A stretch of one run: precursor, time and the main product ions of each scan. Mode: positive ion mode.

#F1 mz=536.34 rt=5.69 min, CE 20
104.11 , 48; 105.11 , 4; 184.08 , 50; 500.32 , 4; 518.33 , 100; 519.34 , 23; 520.34 , 5; 534.32 , 4; 534.40 , 4; 536.34 , 36

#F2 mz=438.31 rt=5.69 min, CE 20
155.02 , 17; 266.29 , 38; 267.29 , 8; 284.30 , 11; 339.30 , 8; 420.29 , 8; 438.31 , 100

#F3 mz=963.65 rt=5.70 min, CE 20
468.32 , 7; 482.37 , 4; 496.35 , 100; 497.35 , 34; 498.36 , 5; 522.37 , 4; 524.38 , 29; 525.38 , 10; 961.67 , 7; 963.65 , 75

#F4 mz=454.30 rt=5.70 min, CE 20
98.99 , 24; 155.02 , 84; 263.24 , 43; 313.28 , 100; 337.28 , 98; 338.28 , 30; 339.30 , 40; 417.25 , 49; 419.26 , 31; 454.30 , 69

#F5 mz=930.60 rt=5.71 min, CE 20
496.35 , 100; 497.35 , 28; 498.35 , 5; 520.35 , 3; 522.36 , 4; 524.38 , 7

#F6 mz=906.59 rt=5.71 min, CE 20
496.35 , 100; 497.35 , 26; 498.36 , 5

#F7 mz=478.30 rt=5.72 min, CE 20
86.10 , 9; 104.11 , 100; 125.00 , 5; 184.08 , 35; 287.24 , 6; 337.28 , 11; 339.30 , 11; 341.31 , 10; 361.28 , 6; 478.30 , 14

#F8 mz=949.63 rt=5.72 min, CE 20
496.35 , 100; 497.35 , 23; 498.35 , 4; 520.35 , 4; 949.64 , 5

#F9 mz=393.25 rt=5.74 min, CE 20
155.02 , 100; 393.25 , 27

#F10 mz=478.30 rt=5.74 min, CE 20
86.10 , 11; 98.99 , 6; 104.11 , 100; 184.08 , 29; 287.24 , 6; 337.28 , 11; 339.30 , 7; 341.31 , 10; 361.28 , 7; 478.30 , 15

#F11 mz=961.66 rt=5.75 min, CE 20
468.32 , 5; 496.35 , 100; 497.35 , 28; 498.35 , 6; 522.36 , 15; 523.37 , 5; 524.38 , 76; 525.38 , 27; 526.39 , 5; 961.67 , 5

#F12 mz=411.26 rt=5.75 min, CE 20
98.99 , 41; 155.02 , 71; 313.28 , 100; 393.25 , 53

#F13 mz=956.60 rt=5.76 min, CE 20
496.35 , 100; 497.35 , 27; 498.35 , 6; 520.35 , 19; 521.35 , 6; 522.36 , 23; 523.37 , 7; 524.38 , 48; 525.38 , 11

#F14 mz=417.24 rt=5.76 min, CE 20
155.02 , 100

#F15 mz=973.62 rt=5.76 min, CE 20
482.37 , 3; 496.35 , 100; 497.35 , 22; 498.35 , 3; 520.35 , 6; 521.35 , 2; 522.36 , 7; 524.38 , 14; 525.38 , 3; 973.63 , 3

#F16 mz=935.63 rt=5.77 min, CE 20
496.35 , 100; 497.35 , 39; 498.36 , 11; 522.36 , 8; 523.37 , 4; 524.38 , 27; 525.38 , 10

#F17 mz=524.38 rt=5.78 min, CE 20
86.10 , 3; 104.11 , 61; 105.11 , 4; 184.08 , 100; 185.08 , 6; 506.37 , 4; 522.36 , 29; 524.38 , 79

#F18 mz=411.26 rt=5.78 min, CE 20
155.02 , 94; 313.28 , 100; 393.25 , 66

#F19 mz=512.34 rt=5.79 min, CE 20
86.10 , 5; 104.11 , 77; 105.11 , 7; 184.08 , 69; 185.08 , 5; 492.35 , 5; 509.39 , 6; 510.36 , 100; 510.40 , 26; 512.34 , 33

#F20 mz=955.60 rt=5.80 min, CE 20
496.35 , 100; 497.35 , 30; 498.36 , 5; 520.35 , 23; 521.35 , 7; 522.36 , 26; 523.37 , 7; 524.38 , 43; 525.38 , 11; 544.35 , 2

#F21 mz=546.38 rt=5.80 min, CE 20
86.10 , 4; 104.11 , 66; 105.11 , 4; 184.08 , 75; 185.08 , 4; 526.34 , 5; 544.35 , 100; 546.36 , 43

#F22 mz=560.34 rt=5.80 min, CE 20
104.11 , 71; 184.08 , 80; 542.33 , 100; 543.34 , 35; 544.34 , 46; 545.35 , 13; 560.34 , 38

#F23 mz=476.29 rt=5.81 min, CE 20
98.99 , 53; 104.11 , 97; 155.02 , 43; 173.03 , 70; 269.23 , 42; 287.24 , 100; 337.28 , 84; 361.28 , 78; 441.25 , 62; 459.26 , 49

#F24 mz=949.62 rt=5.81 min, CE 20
494.33 , 2; 496.35 , 100; 497.35 , 23; 498.35 , 3; 520.35 , 8; 524.38 , 3; 949.63 , 5

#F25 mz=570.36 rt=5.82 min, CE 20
104.11 , 55; 184.08 , 66; 185.08 , 6; 313.28 , 6; 341.22 , 6; 550.34 , 5; 568.35 , 100; 570.36 , 37

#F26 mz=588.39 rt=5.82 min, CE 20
104.11 , 28; 184.08 , 36; 357.28 , 45; 568.35 , 47; 586.36 , 51; 588.38 , 100

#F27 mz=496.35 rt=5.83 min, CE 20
86.10 , 3; 104.11 , 54; 105.11 , 3; 184.08 , 100; 185.08 , 5; 478.34 , 5; 496.35 , 69

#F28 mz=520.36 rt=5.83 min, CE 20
86.10 , 3; 104.11 , 64; 105.11 , 2; 184.08 , 100; 185.08 , 4; 502.34 , 2; 504.35 , 2; 506.37 , 2; 520.35 , 36

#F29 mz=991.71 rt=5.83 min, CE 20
104.11 , 1; 184.08 , 1; 496.35 , 13; 497.35 , 3; 498.35 , 1; 599.45 , 1; 989.67 , 3; 991.68 , 100

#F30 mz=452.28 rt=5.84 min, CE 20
98.99 , 21; 155.02 , 67; 173.03 , 20; 263.24 , 42; 313.28 , 25; 337.28 , 100; 338.28 , 25; 339.30 , 28; 417.25 , 63; 419.26 , 31

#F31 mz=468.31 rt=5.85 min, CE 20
86.10 , 4; 104.11 , 60; 105.11 , 4; 184.08 , 59; 185.08 , 3; 285.25 , 2; 294.32 , 3; 450.31 , 5; 466.34 , 10; 468.32 , 100

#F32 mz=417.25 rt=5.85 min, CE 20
155.02 , 100

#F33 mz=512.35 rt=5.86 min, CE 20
86.10 , 4; 104.11 , 74; 105.11 , 4; 184.08 , 62; 492.35 , 6; 509.38 , 6; 510.33 , 5; 510.36 , 100; 510.40 , 26; 512.34 , 24

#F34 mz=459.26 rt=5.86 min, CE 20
287.24 , 71; 342.32 , 100

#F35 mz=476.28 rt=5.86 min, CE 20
98.99 , 36; 104.11 , 59; 155.02 , 36; 173.03 , 39; 269.23 , 36; 287.24 , 100; 337.28 , 43; 361.28 , 83; 441.25 , 38; 459.26 , 39

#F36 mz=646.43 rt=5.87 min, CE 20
381.32 , 69; 399.33 , 100; 415.33 , 56; 417.34 , 97; 433.32 , 41; 450.33 , 45; 451.33 , 39; 453.36 , 41; 629.40 , 43; 646.43 , 73

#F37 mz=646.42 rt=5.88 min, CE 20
381.32 , 64; 399.33 , 100; 400.34 , 43; 415.33 , 44; 417.35 , 73; 453.36 , 36; 629.40 , 38; 646.42 , 60

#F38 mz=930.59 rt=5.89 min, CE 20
496.35 , 100; 497.35 , 27; 498.35 , 4; 520.35 , 3; 522.36 , 5; 524.38 , 9

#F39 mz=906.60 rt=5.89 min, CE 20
496.35 , 100; 497.35 , 30; 498.35 , 6

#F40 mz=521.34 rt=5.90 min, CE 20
86.10 , 3; 104.11 , 61; 105.11 , 2; 184.08 , 100; 185.08 , 4; 506.37 , 4; 521.35 , 7

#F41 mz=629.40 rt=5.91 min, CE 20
399.33 , 65; 416.32 , 100

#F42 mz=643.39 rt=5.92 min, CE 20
381.33 , 35; 399.33 , 60; 415.33 , 47; 417.35 , 40; 432.32 , 100; 433.33 , 33; 450.33 , 69; 451.33 , 34; 626.36 , 52; 643.40 , 28

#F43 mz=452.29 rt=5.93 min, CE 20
98.99 , 17; 155.02 , 60; 173.03 , 18; 263.24 , 36; 313.28 , 14; 337.28 , 100; 338.28 , 23; 339.30 , 27; 417.25 , 62; 419.26 , 28

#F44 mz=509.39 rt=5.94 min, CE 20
86.10 , 5; 104.11 , 100; 105.11 , 6; 125.00 , 3; 184.08 , 53; 185.08 , 3; 492.36 , 3; 507.37 , 4; 509.35 , 4; 509.39 , 23

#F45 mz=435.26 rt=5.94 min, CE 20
81.07 , 23; 95.09 , 19; 98.99 , 39; 155.02 , 88; 263.24 , 55; 266.29 , 29; 337.28 , 100; 339.29 , 39; 417.25 , 32; 419.26 , 25

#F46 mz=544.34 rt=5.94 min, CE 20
86.10 , 3; 104.11 , 55; 105.11 , 3; 184.08 , 59; 185.08 , 4; 258.12 , 2; 526.34 , 4; 542.33 , 3; 544.35 , 100

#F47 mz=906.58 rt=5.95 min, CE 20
496.35 , 100; 497.35 , 29; 498.35 , 5

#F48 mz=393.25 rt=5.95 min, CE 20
71.09 , 21; 155.02 , 100; 239.24 , 21; 393.25 , 22

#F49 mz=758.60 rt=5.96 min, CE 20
89.06 , 12; 184.08 , 93; 758.58 , 100

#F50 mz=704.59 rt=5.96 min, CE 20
184.08 , 100; 185.08 , 8; 685.44 , 3; 701.57 , 3; 702.57 , 5; 704.59 , 25

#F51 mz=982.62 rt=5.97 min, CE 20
496.35 , 50; 497.35 , 31; 498.36 , 10; 520.35 , 13; 522.37 , 31; 523.37 , 12; 524.38 , 100; 525.38 , 33; 979.68 , 14; 979.71 , 14

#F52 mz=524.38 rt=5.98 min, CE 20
86.10 , 3; 104.11 , 62; 105.11 , 3; 184.08 , 100; 185.08 , 6; 258.12 , 2; 506.37 , 4; 522.36 , 26; 524.38 , 82

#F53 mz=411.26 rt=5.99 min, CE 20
98.99 , 39; 155.02 , 88; 299.15 , 44; 313.28 , 100; 393.25 , 78

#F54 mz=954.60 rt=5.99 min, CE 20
496.35 , 100; 497.35 , 22; 498.35 , 5; 520.35 , 21; 521.35 , 4; 522.36 , 22; 523.37 , 6; 524.38 , 37; 525.38 , 6

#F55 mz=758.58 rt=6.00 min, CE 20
89.06 , 6; 184.08 , 65; 758.58 , 100

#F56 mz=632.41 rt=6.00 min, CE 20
385.31 , 100; 403.33 , 61

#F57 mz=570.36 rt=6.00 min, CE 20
104.11 , 58; 105.11 , 6; 184.08 , 64; 568.35 , 100; 570.36 , 41

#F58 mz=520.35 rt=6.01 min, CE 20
86.10 , 3; 104.11 , 68; 105.11 , 3; 184.08 , 100; 185.08 , 4; 502.34 , 2; 504.35 , 2; 506.37 , 3; 520.35 , 37

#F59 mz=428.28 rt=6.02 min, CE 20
71.09 , 9; 95.09 , 7; 98.99 , 7; 155.02 , 52; 173.03 , 10; 239.25 , 10; 313.28 , 100; 314.28 , 17; 393.25 , 89; 394.25 , 20

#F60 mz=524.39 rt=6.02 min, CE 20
86.10 , 3; 104.11 , 63; 105.11 , 4; 184.08 , 100; 185.08 , 6; 506.37 , 4; 522.36 , 27; 524.38 , 84

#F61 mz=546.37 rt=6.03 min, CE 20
86.10 , 3; 104.11 , 60; 105.11 , 3; 125.00 , 2; 184.08 , 59; 185.08 , 4; 258.12 , 3; 526.34 , 4; 544.35 , 100; 546.36 , 43

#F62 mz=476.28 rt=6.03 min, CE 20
98.99 , 70; 104.11 , 74; 173.03 , 61; 203.19 , 33; 269.23 , 42; 287.24 , 100; 361.28 , 87; 363.29 , 35; 441.25 , 43; 459.26 , 50

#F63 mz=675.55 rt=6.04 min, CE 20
184.08 , 100; 675.55 , 49

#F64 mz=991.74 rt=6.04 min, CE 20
104.11 , 1; 184.08 , 1; 496.35 , 11; 497.35 , 3; 524.38 , 1; 599.45 , 1; 600.45 , 1; 989.67 , 3; 991.68 , 100

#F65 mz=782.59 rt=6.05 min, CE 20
184.08 , 100; 496.35 , 20; 782.58 , 83

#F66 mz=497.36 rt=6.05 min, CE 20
86.10 , 3; 104.11 , 54; 105.11 , 3; 184.08 , 100; 185.08 , 5; 478.34 , 4; 497.35 , 22

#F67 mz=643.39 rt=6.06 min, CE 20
414.31 , 8; 415.33 , 10; 432.32 , 100; 433.32 , 25; 450.33 , 75; 451.33 , 24; 626.36 , 48; 627.37 , 17; 643.39 , 21

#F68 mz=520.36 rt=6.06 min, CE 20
86.10 , 4; 104.11 , 71; 105.11 , 3; 184.08 , 100; 185.08 , 3; 258.12 , 2; 502.34 , 2; 504.35 , 2; 506.37 , 3; 520.35 , 39

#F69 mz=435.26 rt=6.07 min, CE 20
95.09 , 35; 98.99 , 50; 155.02 , 100; 173.03 , 28; 263.24 , 56; 337.28 , 98; 338.28 , 27; 339.30 , 29; 417.25 , 43

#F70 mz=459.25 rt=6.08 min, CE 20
155.01 , 79; 342.32 , 100; 422.28 , 85; 459.25 , 65

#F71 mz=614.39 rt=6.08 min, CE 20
204.09 , 100; 385.32 , 76

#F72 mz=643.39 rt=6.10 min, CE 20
414.31 , 9; 432.32 , 100; 433.32 , 36; 434.33 , 10; 450.33 , 74; 451.33 , 24; 626.36 , 36; 627.36 , 10; 643.39 , 20

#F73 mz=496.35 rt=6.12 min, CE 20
86.10 , 3; 104.11 , 54; 105.11 , 3; 184.08 , 100; 185.08 , 5; 478.34 , 5; 496.35 , 82

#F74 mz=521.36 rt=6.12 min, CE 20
86.10 , 3; 104.11 , 65; 105.11 , 2; 184.08 , 100; 185.08 , 4; 506.37 , 4; 521.35 , 7

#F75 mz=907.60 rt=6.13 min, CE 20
496.35 , 100; 497.35 , 28; 498.35 , 5

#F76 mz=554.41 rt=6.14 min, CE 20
104.11 , 22; 184.08 , 19; 496.35 , 100; 497.35 , 33; 552.41 , 19

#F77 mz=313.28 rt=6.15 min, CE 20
313.28 , 100

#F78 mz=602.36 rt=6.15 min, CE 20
341.32 , 100; 583.34 , 38

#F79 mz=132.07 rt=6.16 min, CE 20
72.05 , 21; 73.07 , 100

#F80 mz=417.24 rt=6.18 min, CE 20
155.01 , 100

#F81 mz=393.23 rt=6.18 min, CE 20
155.02 , 100

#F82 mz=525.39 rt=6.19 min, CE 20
86.10 , 4; 104.11 , 68; 105.11 , 5; 184.08 , 100; 185.08 , 6; 506.37 , 6; 522.36 , 5; 523.37 , 11; 525.38 , 37

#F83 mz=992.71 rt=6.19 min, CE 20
104.11 , 2; 184.08 , 2; 496.35 , 21; 497.35 , 5; 498.35 , 1; 599.45 , 2; 600.45 , 1; 989.67 , 3; 990.67 , 2; 992.69 , 100

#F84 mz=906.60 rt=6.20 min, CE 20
496.35 , 100; 497.35 , 27; 498.35 , 3

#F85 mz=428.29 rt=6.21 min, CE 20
71.09 , 9; 95.09 , 8; 98.99 , 10; 155.02 , 42; 173.03 , 5; 239.24 , 9; 313.28 , 100; 314.28 , 16; 393.25 , 71; 394.25 , 14

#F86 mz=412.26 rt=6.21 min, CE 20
104.11 , 55; 155.02 , 91; 184.08 , 77; 313.28 , 100; 393.25 , 58; 412.22 , 93

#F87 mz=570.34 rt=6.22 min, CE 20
104.11 , 56; 184.08 , 62; 185.08 , 8; 568.35 , 100; 570.36 , 47

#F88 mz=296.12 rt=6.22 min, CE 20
87.05 , 100

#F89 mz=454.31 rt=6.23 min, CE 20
98.99 , 26; 155.02 , 68; 173.03 , 16; 263.24 , 35; 337.28 , 100; 338.28 , 23; 339.30 , 38; 341.31 , 17; 417.25 , 46; 419.26 , 30

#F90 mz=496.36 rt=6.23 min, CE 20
86.10 , 3; 104.11 , 56; 105.11 , 3; 184.08 , 100; 185.08 , 5; 478.34 , 4; 496.35 , 84

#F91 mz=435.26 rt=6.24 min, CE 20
95.09 , 23; 98.99 , 23; 155.02 , 75; 263.24 , 31; 265.26 , 21; 337.28 , 100; 339.30 , 24; 417.24 , 39; 419.26 , 20

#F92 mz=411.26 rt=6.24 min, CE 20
104.11 , 38; 155.02 , 100; 184.08 , 70; 313.28 , 75; 393.25 , 36

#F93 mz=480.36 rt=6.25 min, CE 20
86.10 , 7; 104.11 , 100; 105.11 , 5; 125.00 , 3; 184.08 , 21; 240.10 , 2; 289.26 , 2; 341.31 , 4; 464.32 , 3; 480.35 , 48

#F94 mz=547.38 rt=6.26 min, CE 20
86.10 , 9; 104.11 , 89; 105.11 , 8; 184.08 , 100; 185.08 , 9; 544.35 , 19; 545.35 , 63; 547.37 , 33

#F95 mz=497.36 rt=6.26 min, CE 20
86.10 , 3; 104.11 , 57; 105.11 , 3; 184.08 , 100; 185.08 , 5; 478.34 , 4; 497.35 , 21

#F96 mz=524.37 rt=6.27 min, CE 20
86.10 , 3; 104.11 , 68; 105.11 , 4; 184.08 , 100; 185.08 , 6; 506.37 , 5; 522.36 , 27; 524.38 , 88

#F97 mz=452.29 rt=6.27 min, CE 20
95.09 , 16; 98.99 , 20; 155.02 , 63; 173.03 , 18; 263.24 , 45; 337.28 , 100; 338.28 , 25; 339.30 , 26; 417.25 , 54; 419.26 , 28

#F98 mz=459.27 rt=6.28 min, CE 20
155.01 , 100; 422.28 , 95

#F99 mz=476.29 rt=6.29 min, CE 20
98.99 , 49; 104.11 , 54; 155.02 , 32; 173.03 , 57; 203.19 , 26; 269.23 , 43; 287.24 , 100; 361.28 , 71; 441.25 , 25; 459.26 , 39

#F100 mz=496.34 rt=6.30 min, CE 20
86.10 , 3; 104.11 , 56; 105.11 , 3; 184.08 , 100; 185.08 , 5; 478.34 , 4; 496.35 , 84

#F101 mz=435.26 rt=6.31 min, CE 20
95.09 , 22; 98.99 , 42; 109.10 , 24; 155.02 , 100; 173.03 , 30; 263.24 , 63; 337.28 , 97; 339.30 , 35; 417.25 , 43

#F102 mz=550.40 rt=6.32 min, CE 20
104.11 , 89; 184.08 , 100; 496.35 , 60; 548.38 , 96; 550.39 , 80

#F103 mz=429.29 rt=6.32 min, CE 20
71.09 , 8; 85.10 , 7; 95.09 , 8; 98.99 , 13; 155.02 , 39; 239.24 , 10; 313.28 , 100; 314.28 , 21; 393.25 , 89; 394.25 , 20

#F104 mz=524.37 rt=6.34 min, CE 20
86.10 , 3; 104.11 , 68; 105.11 , 4; 184.08 , 100; 185.08 , 6; 258.12 , 2; 506.37 , 5; 522.36 , 26; 524.38 , 90

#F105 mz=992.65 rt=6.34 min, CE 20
104.11 , 2; 184.08 , 1; 496.35 , 20; 497.35 , 6; 498.35 , 1; 510.36 , 1; 599.45 , 2; 989.67 , 3; 990.68 , 2; 992.69 , 100

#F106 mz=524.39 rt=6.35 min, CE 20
86.10 , 3; 104.11 , 66; 105.11 , 4; 184.08 , 100; 185.08 , 5; 258.12 , 2; 506.37 , 5; 522.36 , 26; 524.38 , 89

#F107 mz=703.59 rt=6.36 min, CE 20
184.08 , 100; 185.08 , 7; 701.56 , 14; 703.58 , 45

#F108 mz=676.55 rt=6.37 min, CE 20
184.08 , 100; 676.55 , 18

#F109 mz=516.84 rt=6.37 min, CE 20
86.10 , 6; 104.11 , 92; 105.11 , 3; 184.08 , 100; 258.12 , 4; 459.26 , 3; 502.34 , 13; 516.84 , 2

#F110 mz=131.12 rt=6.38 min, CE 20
73.07 , 100

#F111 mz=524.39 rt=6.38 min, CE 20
86.10 , 3; 104.11 , 66; 105.11 , 4; 184.08 , 100; 185.08 , 6; 506.37 , 5; 522.36 , 28; 524.38 , 91

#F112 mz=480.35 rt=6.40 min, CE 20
86.10 , 7; 104.11 , 100; 105.11 , 3; 125.00 , 5; 184.08 , 22; 341.31 , 2; 363.29 , 2; 480.35 , 43

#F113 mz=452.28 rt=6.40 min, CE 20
95.09 , 14; 98.99 , 17; 155.02 , 62; 173.03 , 14; 263.24 , 37; 337.28 , 100; 338.28 , 17; 339.30 , 25; 417.25 , 50; 419.26 , 22

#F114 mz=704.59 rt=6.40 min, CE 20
184.08 , 100; 185.08 , 6; 496.35 , 3; 701.57 , 4; 702.57 , 6; 704.59 , 19

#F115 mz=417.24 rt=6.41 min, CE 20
155.02 , 100

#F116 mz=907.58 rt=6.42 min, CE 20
496.35 , 100; 497.35 , 25; 498.36 , 5

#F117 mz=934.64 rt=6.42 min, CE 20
496.35 , 100; 497.35 , 54; 498.35 , 14; 522.36 , 11; 523.37 , 3; 524.38 , 34; 525.38 , 11; 526.39 , 3; 921.60 , 4

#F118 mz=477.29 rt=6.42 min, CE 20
98.99 , 50; 104.11 , 100; 155.02 , 28; 173.03 , 42; 269.23 , 38; 287.24 , 54; 361.28 , 55; 363.30 , 29; 441.25 , 27; 459.26 , 28

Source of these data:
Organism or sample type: Homo sapiens
Instrument: Bruker Impact II QqTOF
Material: serum
Method: HILIC; SeQuant ZIC-pHILIC Column; Bruker Impact II QqTOF
Clinical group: compensated NAFLD-related cirrhosis
This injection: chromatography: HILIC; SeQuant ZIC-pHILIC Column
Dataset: Cirrhosis-related metabolomics study
Repository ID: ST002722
